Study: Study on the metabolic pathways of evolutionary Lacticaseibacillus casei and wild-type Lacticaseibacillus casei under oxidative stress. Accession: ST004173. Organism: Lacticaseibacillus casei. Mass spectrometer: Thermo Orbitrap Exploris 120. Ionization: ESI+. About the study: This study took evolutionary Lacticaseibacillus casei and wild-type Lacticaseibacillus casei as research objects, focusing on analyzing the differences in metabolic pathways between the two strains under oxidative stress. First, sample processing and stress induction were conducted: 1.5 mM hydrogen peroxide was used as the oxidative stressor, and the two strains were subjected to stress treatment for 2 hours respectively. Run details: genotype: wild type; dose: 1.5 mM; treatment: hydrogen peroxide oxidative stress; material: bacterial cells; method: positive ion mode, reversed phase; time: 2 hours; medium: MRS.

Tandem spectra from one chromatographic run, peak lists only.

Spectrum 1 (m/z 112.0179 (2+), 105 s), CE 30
m/z	intensidade
70.065	3
70.942	13
70.958	6
70.992	2
71.940	2
78.999	5
79.501	4
79.997	33
80.498	3
84.994	3
88.004	12
88.506	9
88.952	3
89.002	100
89.503	8
90.001	4
90.507	3
91.009	4
91.505	34
92.006	2
98.007	12
99.512	5
100.014	8
100.510	61
101.011	6
112.018	4
117.959	12
118.967	3
133.975	3
135.970	12
140.975	8

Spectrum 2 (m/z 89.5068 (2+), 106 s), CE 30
m/z	intensidade
42.034	17
44.049	8
68.993	9
77.999	100
78.500	4
82.997	15
87.004	71
87.505	3
89.507	6
98.512	2
113.964	59
131.974	6

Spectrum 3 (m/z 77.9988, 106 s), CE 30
m/z	intensidade
41.679	47
73.129	55
74.443	48
77.999	100

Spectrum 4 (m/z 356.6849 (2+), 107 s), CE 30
m/z	intensidade
84.081	14
86.060	6
86.097	7
102.055	5
110.071	8
113.071	6
127.087	16
129.066	8
129.102	17
136.075	8
141.066	8
142.050	13
147.077	12
147.113	7
155.082	15
159.076	100
165.056	5
171.077	8
175.071	8
182.081	13
187.072	25
187.108	8
224.078	23
226.156	9
229.154	5
235.142	19
244.166	25
260.124	8
269.114	6
301.187	31
333.021	23
372.225	11
469.277	24
526.298	62
527.302	17
597.337	16

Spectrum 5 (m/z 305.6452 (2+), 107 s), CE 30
m/z	intensidade
70.065	100
72.081	16
84.044	34
86.060	67
86.096	19
102.055	5
110.071	18
116.071	7
118.087	5
120.081	4
127.086	28
129.102	8
155.081	21
156.076	5
159.077	6
159.114	5
161.092	4
169.134	5
171.076	11
173.128	27
189.087	41
190.091	4
201.124	5
215.139	14
249.098	6
253.880	7
264.632	7
268.128	9
273.640	4
286.139	9
297.156	6
325.151	28
326.155	8
378.140	4
394.208	5
422.203	13

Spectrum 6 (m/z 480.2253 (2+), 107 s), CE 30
m/z	intensidade
101.071	72
118.086	10
127.050	17
127.087	8
129.066	47
129.102	66
145.061	25
155.082	10
171.077	10
173.056	63
186.124	27
198.088	8
199.071	24
216.098	14
244.093	22
269.125	9
270.110	7
294.653	55
295.153	7
299.171	89
300.175	7
301.114	11
326.144	11
344.155	9
396.187	7
414.200	24
418.229	15
471.220	13
475.250	14
489.230	8
570.287	29
571.292	8
588.299	100
589.305	26
659.342	11
716.357	10

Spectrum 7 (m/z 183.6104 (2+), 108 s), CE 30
m/z	intensidade
69.070	15
70.065	18
86.096	100
87.100	4
97.969	36
110.071	59
113.964	16
116.071	22
138.066	7
141.958	31
156.077	11
159.970	3
166.061	6
235.119	49
236.121	5
253.129	21
254.133	2

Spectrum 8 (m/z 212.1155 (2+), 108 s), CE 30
m/z	intensidade
69.070	2
70.065	10
84.044	6
84.081	46
85.028	2
86.096	13
101.107	4
102.055	8
103.054	6
111.984	5
119.050	3
120.081	100
121.065	3
121.084	8
126.984	6
127.087	2
129.102	37
130.050	3
130.086	7
132.577	3
136.076	19
144.995	12
147.113	14
148.061	3
156.077	7
168.010	11
183.610	2
195.076	11
258.144	2
259.126	8
260.196	2
269.162	2
276.155	12

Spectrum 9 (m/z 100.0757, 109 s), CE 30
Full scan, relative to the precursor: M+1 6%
m/z	intensidade
88.004	1
100.076	100

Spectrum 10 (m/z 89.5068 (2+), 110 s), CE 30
m/z	intensidade
42.034	17
44.050	7
68.994	10
77.999	100
78.500	4
82.997	13
87.004	68
87.506	3
89.507	4
96.009	2
98.512	3
113.964	54
131.975	6

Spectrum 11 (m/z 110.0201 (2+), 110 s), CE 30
m/z	intensidade
68.993	7
77.999	100
78.500	5
78.999	2
82.997	3
87.004	79
87.505	4
88.004	4
89.507	41
90.008	3
90.507	2
98.512	22
99.512	3
110.020	2
113.964	32
131.974	9

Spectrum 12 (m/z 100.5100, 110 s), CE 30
m/z	intensidade
100.076	100

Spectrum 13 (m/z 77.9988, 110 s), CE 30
m/z	intensidade
46.578	48
50.620	43
62.439	44
66.674	48
77.999	100

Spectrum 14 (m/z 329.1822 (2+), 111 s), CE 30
m/z	intensidade
70.065	18
72.081	23
84.044	2
84.081	3
86.096	16
87.055	3
116.071	3
127.087	51
128.071	2
129.102	3
143.118	8
155.081	100
169.134	3
173.092	3
175.105	2
175.120	5
197.128	5
199.071	3
216.098	22
226.155	14
254.150	14
257.173	4
272.161	7
312.160	2
488.259	5

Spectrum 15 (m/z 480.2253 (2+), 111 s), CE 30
m/z	intensidade
101.071	62
118.086	8
127.050	12
127.087	6
129.066	44
129.102	53
145.061	23
155.082	9
171.077	9
173.056	51
186.123	17
190.082	7
199.071	25
216.097	10
244.093	25
269.125	7
270.109	6
294.653	38
295.154	10
299.171	68
300.174	8
301.113	7
326.147	8
344.158	8
414.200	25
418.232	14
471.220	11
475.252	9
489.230	6
570.288	24
571.288	6
588.299	100
589.303	22
659.339	11
716.355	9
831.384	8

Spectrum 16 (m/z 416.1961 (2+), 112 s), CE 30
m/z	intensidade
101.071	4
118.087	9
127.051	6
129.102	48
145.061	25
157.097	3
171.076	9
173.056	100
174.060	4
185.092	3
186.124	20
187.108	3
188.103	3
198.087	5
199.071	18
216.098	8
244.094	5
244.129	4
260.124	12
271.650	4
285.648	4
294.653	32
295.154	8
299.171	31
301.150	3
329.144	3
332.133	4
414.200	17
418.229	9
430.232	4
471.225	4
475.249	9
489.231	6
570.288	11
588.300	28
589.302	6

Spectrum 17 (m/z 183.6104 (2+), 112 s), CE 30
m/z	intensidade
69.070	13
70.065	17
86.096	100
87.100	5
97.076	4
97.969	24
110.071	54
111.075	3
113.964	12
116.071	24
138.066	7
141.959	22
156.077	9
159.969	3
166.061	6
235.119	50
236.121	5
251.151	2
253.129	19

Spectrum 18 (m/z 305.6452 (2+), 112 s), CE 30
m/z	intensidade
70.028	5
70.065	100
72.081	15
84.045	5
84.081	8
86.060	91
86.096	15
102.055	6
110.071	9
116.071	7
118.086	7
120.081	5
122.581	3
127.086	39
129.102	9
143.081	3
152.644	3
155.082	31
158.118	6
159.112	6
161.091	4
171.077	12
173.129	22
189.087	48
201.124	8
226.930	4
228.096	4
235.869	7
253.880	5
268.130	15
286.140	15
297.156	8
325.152	41
326.152	6
394.213	3
422.203	13

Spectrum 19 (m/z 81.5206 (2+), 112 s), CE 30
m/z	intensidade
42.034	16
49.499	19
53.039	13
56.965	43
58.505	54
61.007	24
67.329	8
67.510	53
69.600	7
70.013	83
76.515	10
79.018	100
79.054	15
88.023	10
94.464	7
94.926	7
134.281	6

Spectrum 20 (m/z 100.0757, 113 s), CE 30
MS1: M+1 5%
m/z	intensidade
88.004	1
100.076	100

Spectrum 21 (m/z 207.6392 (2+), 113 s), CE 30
m/z	intensidade
52.300	3
69.070	7
70.065	26
74.321	2
84.081	13
86.096	100
87.100	5
94.546	3
101.108	4
110.072	3
115.087	3
125.311	2
127.087	26
129.103	13
130.086	6
134.538	2
143.118	5
147.113	10
155.082	16
161.131	3
179.716	2
224.125	2
226.155	4
244.165	10
301.187	21

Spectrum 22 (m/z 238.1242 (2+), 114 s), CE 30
m/z	intensidade
60.044	2
60.056	5
70.065	13
72.081	3
76.039	4
84.044	3
84.081	3
86.096	13
98.060	4
112.087	7
115.087	2
129.102	8
130.065	7
132.081	27
133.061	3
133.085	2
136.075	3
154.098	2
157.108	3
159.091	14
163.584	11
169.108	3
170.060	100
171.063	10
171.922	3
182.081	2
197.103	4
215.913	5
220.097	3
229.610	3
230.114	3
272.135	12
289.162	46
290.164	4
310.113	2
344.167	5

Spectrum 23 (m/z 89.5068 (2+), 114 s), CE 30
m/z	intensidade
42.034	18
44.049	9
68.993	11
77.999	100
78.501	3
82.997	14
87.004	73
87.506	4
89.507	5
98.512	4
113.964	60
131.974	6

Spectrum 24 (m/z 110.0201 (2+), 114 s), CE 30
m/z	intensidade
68.993	7
77.999	100
78.500	5
78.999	2
82.997	3
87.004	80
87.505	4
88.004	5
89.507	40
90.008	3
90.507	2
98.512	24
99.512	3
113.964	34
131.974	9

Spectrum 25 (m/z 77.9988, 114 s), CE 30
m/z	intensidade
55.815	64
57.453	68
64.248	75
65.560	73
77.999	100

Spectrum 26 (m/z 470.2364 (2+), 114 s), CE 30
m/z	intensidade
101.071	8
129.066	6
141.102	9
143.082	8
147.076	39
155.081	8
169.097	14
171.077	17
197.104	16
214.130	12
226.119	6
268.128	9
311.167	6
313.158	12
315.163	8
326.676	5
339.167	10
340.678	8
347.683	7
361.682	25
383.204	7
397.197	8
427.240	22
455.236	30
470.230	16
481.251	7
485.236	9
486.239	7
597.310	14
625.306	100
626.308	32
765.398	32
766.394	6
793.393	17
794.397	9
842.951	5

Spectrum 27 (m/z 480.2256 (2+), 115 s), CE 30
m/z	intensidade
101.071	71
118.086	10
127.050	14
127.087	8
129.066	48
129.102	60
145.061	28
155.082	11
171.076	9
173.056	60
186.124	21
190.082	7
198.088	9
199.072	22
216.098	15
244.094	22
269.124	7
290.135	8
294.653	43
295.154	9
299.171	79
300.175	7
301.115	9
326.147	8
344.157	8
361.151	7
414.200	27
418.229	16
471.219	11
475.254	12
489.228	7
570.287	21
588.299	100
589.301	25
716.354	8
831.383	8

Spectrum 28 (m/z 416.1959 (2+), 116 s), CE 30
m/z	intensidade
118.086	9
127.050	5
129.102	52
141.101	2
145.061	30
171.077	9
173.056	100
174.059	5
186.124	20
187.109	3
198.087	6
199.072	20
216.098	9
226.120	3
244.092	8
244.129	7
271.651	6
285.647	7
290.135	4
294.653	43
295.153	10
299.172	29
300.173	4
304.162	3
396.187	5
400.221	4
414.199	15
418.229	12
430.223	3
457.245	3
471.216	9
475.250	9
489.234	4
570.288	11
588.300	28
589.305	6

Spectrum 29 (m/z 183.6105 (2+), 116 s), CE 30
m/z	intensidade
69.070	13
70.065	19
86.096	100
87.100	4
97.076	2
97.969	22
110.071	57
113.964	7
116.071	24
138.066	8
141.959	17
156.077	10
159.969	2
166.061	6
235.119	50
236.122	6
251.151	3
253.130	21
254.132	3

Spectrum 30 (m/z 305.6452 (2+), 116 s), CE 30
m/z	intensidade
68.049	4
70.065	100
71.069	5
72.081	12
84.044	4
84.081	7
86.060	80
86.096	13
110.071	6
110.704	3
116.070	4
127.086	36
129.102	7
136.076	3
143.082	4
143.119	5
144.121	5
150.562	3
155.082	24
167.082	4
171.076	11
173.128	13
189.087	46
226.922	3
227.115	4
234.135	3
235.870	5
244.140	6
253.883	6
268.129	9
286.140	12
297.156	5
325.150	36
326.152	4
387.784	3
422.203	10

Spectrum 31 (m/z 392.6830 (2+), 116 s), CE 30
m/z	intensidade
83.061	8
84.044	10
86.060	9
86.096	14
100.076	42
101.071	9
110.060	17
110.071	57
127.087	18
144.211	6
145.061	6
145.097	70
147.066	6
155.081	12
164.081	7
166.783	6
171.077	9
173.093	22
180.088	100
181.091	8
182.488	7
183.078	6
195.089	8
209.102	7
217.083	6
233.562	6
251.114	6
283.587	13
312.167	30
323.148	9
410.180	12
438.174	21
497.246	25
594.266	8
612.272	33

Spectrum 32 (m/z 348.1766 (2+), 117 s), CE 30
m/z	intensidade
84.045	2
86.096	17
102.055	3
130.050	3
136.062	4
148.060	16
173.128	100
187.144	26
201.123	15
215.140	4
261.146	2

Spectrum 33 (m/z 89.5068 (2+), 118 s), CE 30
m/z	intensidade
42.034	17
44.049	8
68.993	10
77.999	100
78.500	4
82.997	15
87.004	77
87.505	3
89.507	6
98.512	4
113.964	60
131.974	7

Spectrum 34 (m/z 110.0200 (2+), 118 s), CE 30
m/z	intensidade
68.993	8
77.999	100
78.500	5
82.997	4
87.004	77
87.505	4
88.004	4
89.507	39
90.008	3
98.512	23
99.013	2
99.512	3
113.964	35
131.974	8

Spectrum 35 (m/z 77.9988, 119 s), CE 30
m/z	intensidade
77.999	100

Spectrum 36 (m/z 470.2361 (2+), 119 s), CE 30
m/z	intensidade
101.071	6
115.087	6
141.102	7
143.082	5
147.076	40
169.097	11
171.076	16
197.103	13
214.131	9
226.119	6
242.114	5
268.129	5
285.155	5
313.156	14
315.166	17
339.165	10
347.684	13
361.683	29
362.185	9
383.204	7
397.200	8
427.241	25
455.236	29
456.243	5
481.252	5
485.236	16
552.287	5
597.310	18
625.305	100
626.307	24
651.320	5
765.400	35
766.403	11
793.395	16
794.400	6
850.417	5

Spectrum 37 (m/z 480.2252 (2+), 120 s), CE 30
m/z	intensidade
101.071	65
118.086	7
127.050	12
127.087	7
129.066	38
129.102	60
145.061	23
155.082	8
171.077	10
173.056	52
186.124	20
198.087	7
199.071	19
216.097	12
244.093	24
269.125	8
270.109	6
294.653	35
295.156	8
299.171	70
300.175	8
301.114	8
326.146	8
344.157	7
396.187	6
414.200	23
418.228	16
471.218	10
475.249	12
489.231	6
570.288	22
588.298	100
589.302	22
659.339	8
716.358	8
831.383	7

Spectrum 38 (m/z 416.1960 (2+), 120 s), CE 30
m/z	intensidade
101.071	4
102.055	6
118.086	7
127.050	6
129.102	46
130.105	5
145.061	29
157.097	5
171.077	8
173.056	100
174.059	4
175.108	4
186.125	19
199.071	22
216.097	8
244.093	6
244.130	5
271.650	10
294.653	41
295.156	10
299.172	35
300.177	4
307.168	4
317.182	4
359.187	5
359.689	4
414.198	15
418.229	9
457.251	4
471.225	4
475.251	12
489.232	6
516.581	4
570.288	10
588.300	28
589.306	7

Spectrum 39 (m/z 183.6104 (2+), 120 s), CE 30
m/z	intensidade
69.070	14
70.065	19
86.096	100
87.100	5
97.969	26
110.071	57
111.075	2
113.964	11
116.071	23
138.066	8
141.959	25
156.077	10
159.969	2
166.061	5
235.119	49
236.122	5
253.129	20
254.131	2

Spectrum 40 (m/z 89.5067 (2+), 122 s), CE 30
m/z	intensidade
42.034	16
44.049	7
68.993	10
77.999	100
78.500	4
82.997	17
87.004	72
87.505	3
89.507	6
98.512	5
113.964	54
131.974	6
